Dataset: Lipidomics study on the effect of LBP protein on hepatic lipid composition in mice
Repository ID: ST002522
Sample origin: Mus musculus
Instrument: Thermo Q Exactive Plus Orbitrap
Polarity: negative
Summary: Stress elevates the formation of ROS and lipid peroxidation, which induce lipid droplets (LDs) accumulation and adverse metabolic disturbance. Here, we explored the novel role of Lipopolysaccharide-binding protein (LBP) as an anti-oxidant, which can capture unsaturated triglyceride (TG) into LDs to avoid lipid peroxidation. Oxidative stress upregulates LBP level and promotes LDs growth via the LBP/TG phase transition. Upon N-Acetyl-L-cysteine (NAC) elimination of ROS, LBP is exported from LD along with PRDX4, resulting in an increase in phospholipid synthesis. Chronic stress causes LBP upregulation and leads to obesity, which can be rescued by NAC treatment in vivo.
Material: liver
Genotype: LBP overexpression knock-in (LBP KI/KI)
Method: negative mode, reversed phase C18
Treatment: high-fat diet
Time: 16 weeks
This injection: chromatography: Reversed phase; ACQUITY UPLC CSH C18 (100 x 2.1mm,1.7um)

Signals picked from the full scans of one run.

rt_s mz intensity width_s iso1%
505 206.644 4.2e4 6 -
505 333.936 4.1e4 21 -
505 686.834 4.0e4 14 -
506 771.514 2.5e5 8 38
506 972.485 6.9e4 10 -
506 492.359 6.3e4 24 -
506 718.851 6.0e4 39 -
506 728.806 4.7e4 12 -
507 939.517 2.4e5 6 51
507 953.534 2.0e5 7 53
507 1021.519 1.2e5 6 -
507 578.866 6.3e4 32 -
507 472.333 5.9e4 18 -
507 341.267 5.9e4 35 -
507 1089.504 5.6e4 6 -
507 336.939 5.4e4 22 -
507 735.451 4.7e4 22 -
507 604.807 4.3e4 11 -
507 262.136 4.0e4 17 -
507 526.865 3.9e4 18 -
509 944.559 2.0e5 7 49
509 780.475 9.5e4 6 -
509 299.959 5.0e4 17 -
509 225.895 4.7e4 32 -
509 370.884 4.0e4 11 -
509 443.828 3.9e4 17 -
509 724.869 3.9e4 10 -
510 367.904 2.0e5 180 -
510 598.850 1.4e5 25 -
510 1012.547 8.3e4 7 -
510 262.767 4.2e4 10 -
512 1398.802 2.0e5 6 48
512 898.477 2.0e5 8 56
512 909.504 1.6e5 6 -
512 966.466 1.0e5 7 -
512 444.888 6.6e4 11 -
512 556.877 5.0e4 22 -
512 275.148 4.3e4 11 -
512 702.808 3.8e4 20 -
513 838.556 2.5e5 7 47
513 588.894 1.6e5 26 -
513 276.797 1.5e5 17 -
513 897.545 9.4e4 7 -
513 906.543 7.1e4 6 -
513 260.770 4.4e4 7 -
513 827.386 4.3e4 7 -
513 386.857 4.2e4 8 -
513 411.878 4.1e4 24 -
513 646.853 3.9e4 10 -
514 666.838 6.8e4 42 -
514 640.837 5.9e4 8 -
514 503.878 5.8e4 40 -
514 279.855 5.8e4 42 -
514 872.461 5.4e4 8 -
514 232.913 4.9e4 39 -
514 430.859 4.5e4 21 -
514 736.454 4.2e4 7 -
514 385.936 4.0e4 24 -
516 1004.502 2.1e5 7 52
516 951.502 1.4e5 6 63
516 504.862 8.6e4 27 -
516 1073.494 8.1e4 6 -
516 930.498 8.0e4 6 -
516 792.512 7.2e4 6 -
516 404.879 7.1e4 107 -
516 332.858 6.4e4 42 -
516 468.832 5.6e4 24 -
516 557.454 4.9e4 14 -
516 656.818 4.6e4 22 -
516 215.063 4.4e4 11 -
517 745.479 1.5e5 11 -
517 747.491 9.2e4 7 -
519 796.509 1.4e5 7 -
519 810.522 9.5e4 7 -
519 243.086 4.7e4 24 -
520 976.501 2.8e5 13 -
520 1116.486 2.1e5 10 -
520 1132.460 1.6e5 8 -
521 1064.472 2.9e5 10 68
521 1002.507 2.4e5 11 79
521 970.503 2.2e5 10 47
521 493.239 1.5e5 21 -
521 1032.522 1.2e5 7 -
521 1037.488 1.2e5 8 -
521 219.085 1.2e5 15 -
521 994.488 1.0e5 11 -
521 361.161 9.2e4 15 -
521 271.005 6.6e4 49 -
523 934.518 3.1e5 8 93
523 301.541 2.9e5 7 -
523 867.546 2.6e5 13 -
523 212.896 2.3e5 7 -
523 471.329 2.0e5 54 -
523 247.117 1.7e5 297 -
523 1038.485 1.3e5 8 -
523 443.298 1.3e5 20 -
523 241.143 1.2e5 20 -
524 859.528 2.8e5 9 76
524 932.462 2.6e5 10 78
524 210.948 2.6e5 25 -
524 964.535 2.3e5 7 70
524 221.023 2.2e5 22 -
524 214.996 1.6e5 250 -
524 230.027 1.6e5 28 -
524 341.231 1.6e5 36 -
524 998.489 1.2e5 11 -
524 989.541 1.1e5 7 -
524 658.398 9.3e4 24 -
524 267.195 8.6e4 18 -
524 272.229 8.2e4 25 -
524 458.317 7.9e4 11 -
524 214.951 7.7e4 46 -
526 1122.505 3.1e5 6 60
526 1044.488 1.4e5 10 -
526 236.103 1.0e5 18 -
526 339.252 8.0e4 11 -
527 491.356 1.8e5 22 -
527 814.557 1.8e5 8 -
527 327.215 1.6e5 101 -
527 868.545 1.5e5 11 -
527 211.132 9.8e4 93 -
527 229.872 8.6e4 13 -
528 866.542 2.7e5 5 -
528 1080.532 2.4e5 7 -
528 788.518 1.9e5 5 -
528 459.324 1.4e5 38 -
528 225.958 9.5e4 18 -
528 213.148 6.9e4 10 -
528 341.267 5.6e4 11 -
530 805.520 3.0e5 5 36
530 687.539 2.8e5 5 -
530 239.901 2.6e5 21 -
530 945.505 2.6e5 7 49
530 799.521 2.1e5 5 -
530 873.506 1.8e5 5 -
530 961.480 1.6e5 7 -
530 201.075 1.4e5 53 -
530 301.547 1.4e5 11 -
530 1087.495 1.4e5 5 65
530 929.533 1.3e5 7 -
530 285.906 1.1e5 24 -
530 899.510 9.4e4 5 -
530 341.107 7.9e4 13 -
530 808.509 7.4e4 11 -
530 344.133 6.4e4 10 -
530 522.192 5.1e4 11 -
531 750.525 3.1e5 7 -
531 1019.509 2.7e5 8 54
531 893.490 2.5e5 7 63
531 377.270 2.2e5 17 -
531 367.904 2.2e5 11 -
531 387.112 2.0e5 14 -
531 226.964 2.0e5 11 -
531 829.467 1.7e5 5 -
531 889.491 1.7e5 5 42
531 764.550 1.6e5 5 -
531 1081.477 1.2e5 7 -
531 1013.492 1.2e5 8 -
531 831.524 1.2e5 5 -
531 1029.466 1.1e5 7 -
531 242.174 1.1e5 24 -
531 257.174 8.0e4 12 -
531 215.064 7.5e4 11 -
531 241.106 7.5e4 10 -
531 506.333 6.8e4 10 -
531 262.136 5.5e4 10 -
531 257.210 5.2e4 10 -
531 218.980 4.9e4 10 -
533 699.474 3.0e5 11 52
533 479.348 2.9e5 5 -
533 745.479 2.9e5 11 57
533 379.266 2.0e5 22 -
533 299.917 1.7e5 13 -
533 320.884 1.3e5 14 -
533 204.955 1.2e5 14 -
533 227.127 1.1e5 69 -
533 384.859 1.0e5 8 -
533 215.030 9.7e4 10 -
533 203.058 9.1e4 10 -
533 283.262 9.0e4 8 -
533 1149.462 8.1e4 10 -
533 225.111 7.7e4 10 -
533 289.883 7.3e4 11 -
533 228.797 6.1e4 10 -
533 329.231 5.6e4 10 -
533 273.132 5.0e4 10 -
533 231.869 4.9e4 10 -
533 223.096 4.9e4 10 -
534 918.478 2.3e5 7 -
534 1060.466 2.1e5 7 -
534 1054.452 1.9e5 7 -
534 462.875 1.8e5 8 -
534 892.483 1.5e5 8 -
534 362.938 1.4e5 11 -
534 906.611 1.4e5 6 -
534 294.951 1.2e5 14 -
534 333.133 1.2e5 11 -
534 1002.437 1.2e5 7 -
534 402.882 1.2e5 13 -
534 934.449 1.2e5 7 -
534 335.889 1.1e5 11 -
534 1122.438 1.0e5 6 -
534 435.891 1.0e5 11 -
534 372.899 8.4e4 11 -
534 211.096 8.1e4 11 -
534 288.934 7.6e4 11 -
534 439.885 7.6e4 7 -
534 254.937 7.4e4 8 -
534 208.631 6.8e4 7 -
534 314.240 6.1e4 11 -
534 307.189 6.0e4 11 -
534 253.106 5.8e4 7 -
534 915.469 5.1e4 6 -
534 513.340 4.9e4 10 -
535 446.903 3.0e5 11 -
535 452.920 2.6e5 10 -
535 520.907 2.4e5 8 -
535 903.516 2.3e5 7 -
535 514.890 2.3e5 11 -
535 254.915 1.7e5 11 -
535 810.524 1.6e5 14 -
535 304.912 1.6e5 13 -
535 530.863 1.6e5 4 -
535 723.493 1.5e5 6 -
535 712.489 1.4e5 6 -
535 211.881 1.3e5 6 -
535 582.878 1.3e5 10 -
535 440.885 1.2e5 11 -
535 456.858 1.2e5 11 -
535 987.468 1.1e5 7 -
535 322.902 1.1e5 8 -
535 388.871 1.0e5 10 -
535 508.872 8.9e4 10 -
535 306.917 8.6e4 8 -
535 371.898 8.1e4 13 -
535 404.879 7.9e4 7 -
535 248.898 7.7e4 11 -
535 524.845 7.6e4 11 -
535 468.893 7.3e4 6 -
535 368.887 7.1e4 7 -
535 238.930 6.4e4 7 -
535 503.878 5.2e4 7 -
535 208.887 4.3e4 6 -
537 902.584 1.1e5 10 -
537 233.101 9.2e4 12 -
537 293.210 6.1e4 8 -
541 1015.502 3.0e5 11 -
541 818.525 1.9e5 10 -
541 232.930 1.4e5 12 -
542 285.205 2.0e5 23 -
544 985.468 3.2e5 11 -
545 485.345 3.2e5 10 -
545 972.485 3.1e5 10 -
545 216.005 2.3e5 148 -
548 982.529 3.2e5 6 -
548 851.558 2.5e5 7 -
548 213.149 1.5e5 7 -
548 318.735 1.2e5 6 -
549 843.546 2.6e5 12 -
549 213.143 2.3e5 6 -
549 202.013 9.8e4 29 -
550 215.986 9.4e4 33 -
552 202.631 2.0e5 9 -
552 202.636 1.1e5 9 -
553 916.534 2.5e5 7 62
553 884.461 2.0e5 7 -
553 1590.058 1.8e5 11 -
553 744.515 1.4e5 8 -
553 229.106 1.0e5 34 -
554 200.895 2.8e5 7 -
554 1696.083 1.9e5 7 74
554 341.231 1.8e5 157 -
554 443.298 1.6e5 15 -
554 213.111 1.5e5 26 -
554 243.122 1.2e5 27 -
554 257.210 8.7e4 12 -
556 1000.500 2.7e5 9 67
556 1016.473 2.5e5 9 -
556 299.257 2.3e5 66 -
556 880.590 2.0e5 6 -
556 922.506 1.6e5 9 -
556 377.270 1.6e5 15 -
556 242.174 1.3e5 34 -
556 984.520 1.0e5 8 -
556 215.065 8.2e4 32 -
556 219.085 7.6e4 12 -
557 1586.123 2.4e5 9 97
557 243.158 1.4e5 32 -
559 819.545 2.9e5 12 -
559 797.529 2.6e5 6 -
560 688.488 3.0e5 7 -
560 1032.532 3.0e5 5 55
560 818.541 2.9e5 7 -
560 880.533 1.9e5 7 -
560 207.143 1.7e5 7 -
560 1496.059 1.4e5 5 -
560 257.138 8.8e4 49 -
561 307.189 1.0e5 22 -
561 269.174 7.3e4 45 -
563 1175.770 2.8e5 6 85
563 226.799 2.4e5 35 -
563 858.454 2.4e5 6 -
563 1010.453 2.4e5 6 -
563 836.470 2.3e5 8 -
563 864.448 1.8e5 6 -
563 1500.996 1.7e5 6 -
563 1004.436 1.6e5 7 -
563 852.484 1.6e5 5 55
563 920.472 1.3e5 6 -
563 280.936 1.2e5 14 -
563 505.329 1.2e5 51 -
563 307.034 1.1e5 19 -
563 390.904 9.8e4 22 -
563 215.030 8.4e4 8 -
564 230.954 2.9e5 30 -
564 1020.410 1.4e5 6 -
564 814.535 1.3e5 16 -
564 294.177 9.6e4 26 -
564 258.914 9.4e4 11 -
564 472.333 7.3e4 8 -
564 335.889 6.5e4 7 -
565 452.920 1.4e5 10 -
565 215.018 1.2e5 50 -
565 446.903 1.1e5 10 -
565 236.103 9.1e4 33 -
565 462.876 8.6e4 7 -
567 1036.468 2.9e5 8 47
567 848.480 2.2e5 7 -
567 890.460 2.1e5 11 62
567 1030.452 1.8e5 7 -
567 1046.423 1.6e5 5 -
567 958.446 1.3e5 7 73
568 849.492 3.0e5 5 -
568 884.470 2.6e5 5 -
568 978.436 2.5e5 7 -
568 862.484 2.1e5 5 -
568 232.930 1.0e5 15 -
570 988.546 3.1e5 7 57
570 221.890 2.9e5 7 -
570 1091.521 2.2e5 8 -
570 841.520 1.9e5 7 -
570 761.577 1.9e5 7 -
570 1017.517 1.7e5 5 -
570 222.141 1.5e5 6 -
570 557.454 1.4e5 18 -
570 257.174 1.3e5 17 -
570 987.485 1.2e5 8 -
570 204.028 1.1e5 25 -
570 390.868 1.0e5 25 -
570 272.229 9.5e4 17 -
570 329.231 8.9e4 15 -
570 275.148 7.1e4 21 -
570 895.548 6.1e4 21 -
571 215.020 1.8e5 51 -
571 880.589 1.6e5 11 -
571 267.195 9.7e4 45 -
571 241.024 9.7e4 49 -
571 271.117 9.2e4 51 -
571 211.096 8.6e4 21 -
571 243.086 7.2e4 7 -
571 228.797 5.9e4 21 -
572 880.533 2.6e5 8 -
572 980.521 2.4e5 7 49
572 1042.490 2.2e5 7 67
572 207.149 2.2e5 5 -
572 207.394 2.1e5 7 -
572 942.552 1.9e5 5 -
572 845.561 1.9e5 11 61
572 769.554 1.7e5 7 -
572 954.519 1.7e5 8 -
572 207.400 1.1e5 5 -
572 223.132 6.8e4 14 -
574 1026.516 3.1e5 7 67
574 912.531 2.0e5 10 -
574 810.563 2.0e5 7 54
574 1094.504 1.8e5 7 68
574 948.521 1.3e5 5 -
574 962.530 6.1e4 17 -
574 299.958 5.9e4 12 -
575 918.465 2.7e5 5 -
575 844.461 1.4e5 4 -
575 1101.524 1.1e5 8 -
575 914.544 7.5e4 6 -
575 289.127 7.0e4 32 -
575 230.047 6.2e4 21 -
575 253.143 5.9e4 18 -
576 491.356 2.4e5 39 -
576 341.106 1.0e5 22 -
576 229.872 8.9e4 51 -
576 879.510 6.4e4 10 -
576 346.016 6.0e4 11 -
578 1058.548 1.8e5 7 55
578 976.546 1.4e5 6 -
578 844.506 9.6e4 6 -
578 1000.514 9.1e4 7 -
578 934.449 6.2e4 6 -
578 455.099 5.8e4 29 -
579 1494.821 1.9e5 7 82
579 387.112 1.5e5 51 -
579 844.558 1.1e5 7 -
